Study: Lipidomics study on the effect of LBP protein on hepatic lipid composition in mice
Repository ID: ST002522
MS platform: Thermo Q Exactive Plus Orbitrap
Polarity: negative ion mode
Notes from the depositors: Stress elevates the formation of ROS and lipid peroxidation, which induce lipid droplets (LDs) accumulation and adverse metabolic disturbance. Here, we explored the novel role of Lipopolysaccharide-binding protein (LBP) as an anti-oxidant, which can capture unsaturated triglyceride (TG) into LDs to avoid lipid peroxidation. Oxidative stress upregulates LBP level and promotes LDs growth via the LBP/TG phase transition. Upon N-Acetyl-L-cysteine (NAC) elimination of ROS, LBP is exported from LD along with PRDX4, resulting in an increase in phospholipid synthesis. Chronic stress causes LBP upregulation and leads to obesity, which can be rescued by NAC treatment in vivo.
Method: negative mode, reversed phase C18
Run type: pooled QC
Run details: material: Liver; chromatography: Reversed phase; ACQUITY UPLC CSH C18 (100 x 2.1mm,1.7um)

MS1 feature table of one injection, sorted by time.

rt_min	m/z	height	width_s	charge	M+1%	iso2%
15.30	1016.8013	1.2e5	6	-	-	-
15.30	298.8527	9.3e4	7	-	-	-
15.32	362.8729	2.0e5	77	-	-	-
15.32	355.4849	1.5e5	7	-	-	-
15.32	355.7358	1.3e5	7	-	-	-
15.32	1059.8070	1.3e5	7	1	106	-
15.35	710.4666	1.3e5	5	2	90	-
15.37	1486.9097	1.0e5	22	-	-	-
15.39	361.9884	7.0e5	8	2	44	-
15.39	362.2391	6.3e5	8	-	-	-
15.39	362.0029	2.5e5	8	2	45	-
15.39	362.2536	2.1e5	8	-	-	-
15.39	868.7347	1.3e5	4	-	-	-
15.39	1531.9094	1.2e5	12	1	94	-
15.39	1545.9231	1.1e5	10	-	-	-
15.39	362.7410	1.0e5	8	-	-	-
15.39	1475.4176	9.5e4	5	-	-	-
15.39	270.2136	7.8e4	342	-	-	-
15.41	831.4535	4.2e5	7	1	56	-
15.41	1447.7390	3.0e5	8	1	101	54
15.41	849.4635	7.8e4	7	-	-	-
15.44	223.0263	3.8e5	8	-	-	-
15.44	1547.8762	1.7e5	10	1	80	-
15.44	239.0576	1.6e5	7	-	-	-
15.44	1694.4131	1.6e5	6	-	-	-
15.44	313.0764	1.3e5	7	-	-	-
15.44	443.2985	1.1e5	389	-	-	-
15.44	1485.9081	1.0e5	15	-	-	-
15.46	1537.9262	4.0e5	19	1	84	-
15.46	680.6518	3.6e5	6	-	-	-
15.48	818.7200	2.5e5	7	1	60	-
15.48	885.5453	1.3e5	19	1	31	-
15.51	318.7350	4.3e5	26	-	-	-
15.51	736.4824	2.6e5	5	2	109	-
15.51	390.8676	1.9e5	30	-	-	-
15.51	1409.9384	1.4e5	10	1	68	45
15.51	587.6871	1.3e5	27	-	-	-
15.51	368.4920	1.3e5	7	2	43	-
15.51	368.7429	1.2e5	7	-	-	-
15.53	722.6628	8.2e5	5	1	55	16
